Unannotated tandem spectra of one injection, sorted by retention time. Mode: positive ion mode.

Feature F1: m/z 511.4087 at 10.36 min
165.095	2
254.231	3
256.246	12
257.248	2
271.261	1
282.264	4
283.248	7
284.254	2
356.382	4
357.380	2
508.578	39
509.391	9
509.580	17
511.408	100

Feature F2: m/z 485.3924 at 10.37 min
99.007	5
123.052	10
165.105	8
175.125	7
179.122	5
217.175	5
235.189	22
237.207	5
253.200	9
311.134	6
430.363	6
485.390	100

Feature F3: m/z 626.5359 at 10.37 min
84.993	16
109.070	4
311.207	12
367.217	5
368.221	4
541.009	5
563.443	4
567.469	4
623.033	49
623.465	15
624.035	14
624.471	12
624.525	13
626.537	100

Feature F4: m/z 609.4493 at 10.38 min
107.052	1
135.088	1
145.074	1
147.090	1
225.147	1
341.198	1
353.198	24
354.203	6
355.213	2
549.425	3
550.429	1
606.445	1
607.464	4
609.449	100

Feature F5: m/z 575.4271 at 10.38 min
147.092	2
161.072	1
191.004	3
317.233	2
321.172	2
323.186	4
351.168	4
463.298	26
464.299	10
515.443	2
572.437	2
573.442	6
573.514	1
575.427	100

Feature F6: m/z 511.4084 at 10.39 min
113.066	2
128.077	2
256.248	21
257.250	5
283.246	15
284.247	3
356.377	9
357.383	4
508.580	63
509.272	2
509.393	3
509.582	30
511.409	100

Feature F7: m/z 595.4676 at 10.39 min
145.073	3
147.087	4
159.095	3
325.200	17
326.206	4
339.182	17
340.186	4
341.192	5
343.215	7
592.463	4
592.681	12
593.437	12
593.683	5
595.467	100

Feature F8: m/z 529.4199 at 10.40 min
90.943	2
190.879	2
212.146	2
219.076	2
226.929	2
242.177	2
243.115	2
271.148	4
272.151	3
301.196	4
319.880	2
526.585	2
527.400	12
529.420	100

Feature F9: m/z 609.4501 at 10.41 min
133.071	2
145.072	2
147.089	3
169.076	2
171.092	2
197.110	3
225.145	3
253.177	3
341.199	5
353.198	29
354.201	5
355.207	3
607.460	4
609.449	100

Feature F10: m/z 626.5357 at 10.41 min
84.993	11
99.012	4
311.210	10
323.185	5
367.215	5
563.441	6
567.474	4
609.486	8
623.033	19
623.464	26
624.036	7
624.467	14
624.518	13
626.535	100

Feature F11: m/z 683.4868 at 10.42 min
339.218	9
367.218	11
383.249	6
399.243	27
400.246	10
427.237	38
428.241	12
445.248	4
623.471	10
624.470	6
625.473	4
680.520	6
681.532	7
683.488	100

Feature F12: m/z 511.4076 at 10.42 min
147.089	2
228.214	2
254.231	2
256.247	26
257.251	5
282.262	4
283.249	25
284.250	5
356.378	8
357.384	2
508.579	48
509.386	4
509.581	26
511.409	100

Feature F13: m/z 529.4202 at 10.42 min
105.038	1
133.073	1
275.144	1
275.189	1
276.255	1
283.243	1
377.302	1
403.312	2
429.327	1
443.343	1
513.425	2
514.427	1
527.394	2
529.420	100

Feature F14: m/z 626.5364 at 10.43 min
84.993	20
144.075	4
297.191	4
311.209	12
367.214	6
369.231	4
563.444	11
564.448	6
623.032	14
623.466	47
624.031	5
624.469	28
624.516	16
626.536	100

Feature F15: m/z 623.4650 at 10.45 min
84.993	24
297.193	8
311.209	11
366.229	11
367.216	15
393.963	9
415.964	9
455.982	10
477.987	17
540.003	48
558.016	19
563.443	14
564.442	8
623.465	100

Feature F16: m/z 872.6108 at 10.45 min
104.074	21
132.074	7
178.086	2
207.978	1
343.174	1
544.362	2
685.608	2
769.629	2
806.613	10
807.620	4
869.637	1
869.677	2
870.633	2
872.610	100

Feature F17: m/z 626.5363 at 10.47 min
84.992	11
144.076	4
209.170	4
297.194	4
311.208	16
369.233	5
370.282	4
563.444	5
623.031	10
623.465	23
624.034	4
624.467	14
624.519	11
626.536	100

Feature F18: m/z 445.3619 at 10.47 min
83.049	10
95.051	16
107.054	13
111.051	11
121.070	19
135.089	14
137.032	18
139.047	100
149.107	14
163.124	13
165.030	21
165.066	31
307.288	29
417.369	22

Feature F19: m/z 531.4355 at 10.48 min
95.052	9
133.071	7
217.175	15
234.205	9
235.188	15
252.213	9
294.231	10
404.343	9
429.329	100
430.330	27
490.457	36
491.461	14
529.420	35
531.435	63

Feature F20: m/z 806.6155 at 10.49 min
184.049	1
738.569	2
739.577	1
740.571	1
803.587	1
806.616	100

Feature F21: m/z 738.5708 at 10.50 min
358.298	20
359.301	4
360.310	2
407.275	2
408.284	2
482.323	26
483.325	7
484.327	2
614.549	32
615.552	14
616.556	3
663.525	4
664.530	3
738.570	100

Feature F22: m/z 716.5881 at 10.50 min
150.032	5
168.044	21
336.314	100
337.318	25
460.340	18
461.342	5

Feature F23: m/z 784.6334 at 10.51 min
259.225	18
276.253	100
277.257	20
294.265	11
328.310	23
424.369	16
425.376	5
586.553	30
587.558	16
588.564	11
604.564	19
605.574	6
766.620	8
767.618	7

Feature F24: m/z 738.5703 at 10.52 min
358.298	20
359.302	6
360.311	2
407.276	2
408.284	2
482.323	26
483.328	8
484.323	2
614.548	31
615.550	13
616.556	3
663.527	4
664.530	3
738.570	100

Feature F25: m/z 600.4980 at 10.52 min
121.072	34
147.089	43
163.050	96
177.068	75
225.145	39
299.183	62
341.232	37
343.214	50
377.294	42
531.429	37
553.418	40
597.448	95
597.486	73
598.479	100

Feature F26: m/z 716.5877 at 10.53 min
150.031	4
168.044	19
336.315	100
337.318	24
460.339	16
461.343	3

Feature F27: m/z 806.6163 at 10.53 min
184.053	1
333.154	3
358.297	1
482.324	5
614.550	4
615.551	1
738.570	31
739.574	13
740.567	4
741.561	1
803.561	2
803.632	3
804.583	3
806.617	100

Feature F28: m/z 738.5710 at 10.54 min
358.298	25
359.304	5
360.310	3
407.277	4
408.282	4
482.323	35
483.328	8
484.321	3
614.547	37
615.552	13
616.554	4
663.527	4
664.535	3
738.570	100

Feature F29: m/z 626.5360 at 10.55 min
84.993	11
144.076	6
311.209	9
353.199	11
367.214	11
560.499	13
561.502	6
567.473	5
623.030	16
623.463	42
624.029	6
624.465	26
624.522	11
626.535	100

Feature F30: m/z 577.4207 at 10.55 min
95.054	1
107.054	1
181.100	1
276.218	2
323.186	3
325.201	9
326.200	2
326.298	1
431.340	2
574.437	2
574.482	2
575.432	6
575.459	7
577.422	100

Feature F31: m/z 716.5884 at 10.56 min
147.091	3
150.033	5
168.045	18
336.315	100
337.318	23
428.369	4
460.341	18
461.340	6
592.574	6
713.540	7
714.016	5
714.530	6
715.030	3

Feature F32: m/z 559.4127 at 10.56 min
93.038	8
95.051	8
97.070	8
161.105	8
237.093	7
302.273	11
303.181	29
305.206	9
513.444	7
538.517	7
556.445	13
556.508	9
557.449	51
559.421	100

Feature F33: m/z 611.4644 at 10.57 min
209.096	1
237.095	2
265.165	1
355.214	23
356.214	5
357.231	4
358.235	1
375.280	1
545.460	1
608.468	1
608.672	3
609.485	10
609.669	1
611.465	100

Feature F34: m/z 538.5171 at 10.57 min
252.252	11
264.253	100
265.256	21
282.264	16
283.268	4

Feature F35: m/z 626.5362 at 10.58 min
84.993	11
99.010	11
311.209	12
367.217	11
368.219	4
369.227	3
560.500	78
561.503	22
562.509	5
623.030	18
623.466	70
624.037	5
624.469	48
626.536	100

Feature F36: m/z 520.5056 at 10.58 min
252.252	8
264.253	100
265.256	19
282.266	19

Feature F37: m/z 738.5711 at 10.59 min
315.180	7
358.299	21
359.305	7
482.322	23
483.324	7
614.549	33
615.551	11
616.552	4
663.525	6
664.525	4
735.512	5
735.577	5
736.556	4
738.570	100

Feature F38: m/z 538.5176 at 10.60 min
252.252	13
264.253	100
265.256	22
282.264	17
283.269	3
536.611	7

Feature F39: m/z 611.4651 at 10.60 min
107.054	5
133.071	4
325.204	33
326.204	6
353.199	7
355.213	24
356.222	8
357.226	6
359.214	4
608.491	3
608.672	14
609.482	56
609.677	6
611.463	100

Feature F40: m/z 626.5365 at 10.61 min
84.993	15
99.011	10
239.220	5
311.209	18
367.217	8
369.231	7
371.248	7
560.498	19
561.507	5
623.032	15
623.466	51
624.038	9
624.468	32
626.536	100

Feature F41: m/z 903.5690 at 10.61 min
503.239	14
537.248	22
538.254	34
539.257	10
565.245	28
566.245	14
581.277	8
607.255	18
624.260	9
625.266	100
626.269	36
885.562	32
886.565	20
903.571	98

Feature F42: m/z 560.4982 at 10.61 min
135.051	10
196.073	16
285.208	7
301.205	9
302.276	7
303.182	10
303.227	6
307.188	7
387.336	8
430.334	7
431.338	14
557.405	7
557.452	100
558.457	72

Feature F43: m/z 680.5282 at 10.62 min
325.202	8
360.278	13
361.281	4
362.291	4
383.246	5
399.246	18
424.279	37
425.281	9
609.483	7
610.485	3
616.528	26
617.531	14
677.541	4
680.527	100

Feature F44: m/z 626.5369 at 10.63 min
84.994	9
99.011	7
311.211	8
367.217	3
369.230	12
541.004	5
559.467	5
560.503	9
565.454	6
623.027	16
623.464	19
624.030	6
624.470	15
626.535	100

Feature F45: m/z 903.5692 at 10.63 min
503.245	12
537.238	9
538.256	31
539.252	17
565.245	33
566.247	17
581.275	12
607.255	26
608.262	14
625.264	100
626.275	27
885.556	18
886.566	11
903.570	66

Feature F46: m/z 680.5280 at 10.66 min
325.201	14
326.207	5
360.277	15
361.281	4
424.279	28
425.283	11
609.486	15
610.486	8
616.525	33
617.532	12
677.452	5
677.548	6
678.541	4
680.528	100

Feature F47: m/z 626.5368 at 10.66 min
84.993	17
99.010	5
311.210	16
369.230	46
370.235	11
371.242	4
565.458	9
566.457	4
623.033	18
623.467	18
624.033	6
624.469	13
624.516	9
626.534	100

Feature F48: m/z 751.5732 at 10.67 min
361.264	2
367.213	1
392.292	1
469.310	3
515.440	1
611.537	1
748.592	1
749.531	1
749.575	2
751.572	100

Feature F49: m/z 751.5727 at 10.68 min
361.263	2
362.268	1
392.282	1
469.304	2
470.310	1
748.559	1
749.585	1
751.573	100

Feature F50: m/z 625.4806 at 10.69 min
84.992	4
99.011	4
309.207	3
311.208	6
369.231	31
370.236	7
477.982	3
540.002	7
565.457	10
566.462	4
622.028	47
623.032	13
623.464	7
625.480	100

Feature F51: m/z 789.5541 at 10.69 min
207.081	3
217.063	3
279.070	12
297.082	8
617.403	4
674.461	2
677.427	6
678.435	2
729.529	11
730.534	4
731.534	2
786.587	19
787.589	14
789.552	100

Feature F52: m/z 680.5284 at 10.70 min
360.278	17
361.282	5
362.292	6
424.280	26
425.281	8
426.281	4
515.440	5
609.480	8
616.526	30
617.529	13
677.460	5
677.532	6
678.555	5
680.528	100

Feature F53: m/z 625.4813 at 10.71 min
84.993	4
99.010	2
311.211	3
369.231	7
393.967	2
477.983	2
540.004	6
558.013	3
565.459	13
566.458	5
622.028	33
623.030	11
623.465	6
625.480	100

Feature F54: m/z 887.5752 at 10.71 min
531.237	7
549.246	8
559.233	7
591.261	100
592.262	37
593.267	8
608.262	13
609.271	47
610.274	16
869.565	13
870.572	6
884.631	11
885.633	6
887.574	29

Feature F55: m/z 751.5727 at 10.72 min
361.263	7
362.265	1
367.203	2
383.354	1
390.263	1
428.374	2
469.308	3
513.420	1
515.437	1
597.459	2
685.536	1
748.577	4
749.570	6
751.573	100

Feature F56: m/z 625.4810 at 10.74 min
84.993	7
99.011	5
311.206	7
369.234	5
393.960	3
477.987	3
540.007	8
558.016	4
565.458	16
566.466	5
622.029	63
623.034	19
623.464	11
625.481	100

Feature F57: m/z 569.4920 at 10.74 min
81.034	5
95.052	7
107.053	3
123.050	5
149.106	4
165.067	9
179.120	24
293.194	4
331.252	20
333.266	9
349.264	9
350.268	4
513.429	11
569.492	100

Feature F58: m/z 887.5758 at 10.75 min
531.237	10
532.239	4
549.246	7
559.234	8
591.260	100
592.264	39
593.267	9
608.261	14
609.271	46
610.275	20
611.276	5
869.562	11
870.567	8
887.575	27

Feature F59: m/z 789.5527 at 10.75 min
233.063	5
251.073	4
261.066	4
279.071	26
280.076	3
297.083	17
298.088	4
617.403	5
618.412	3
729.535	7
730.534	5
786.589	7
787.596	8
789.554	100

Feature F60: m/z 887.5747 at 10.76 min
531.237	9
532.240	4
549.247	7
559.233	8
591.260	100
592.262	41
593.266	8
608.263	14
609.270	48
610.274	20
611.277	3
869.561	11
870.566	7
887.574	28

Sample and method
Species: Sarcophyton glaucum
Mass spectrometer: maXis
Material: soft coral crude extract
Latitude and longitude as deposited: 7.08 N, 134.26 E
Extract: dichloromethane-methanol (1:1)
Setting: Turtle Cove
Strain: S. glaucum clade D
Method: C18 reverse phase, ESI positive, maXis
Study: Sarcophyton coral samples from Palau
Keywords: Sarcophyton, cembrane, cembranoid, terpene, diterpene, Palau
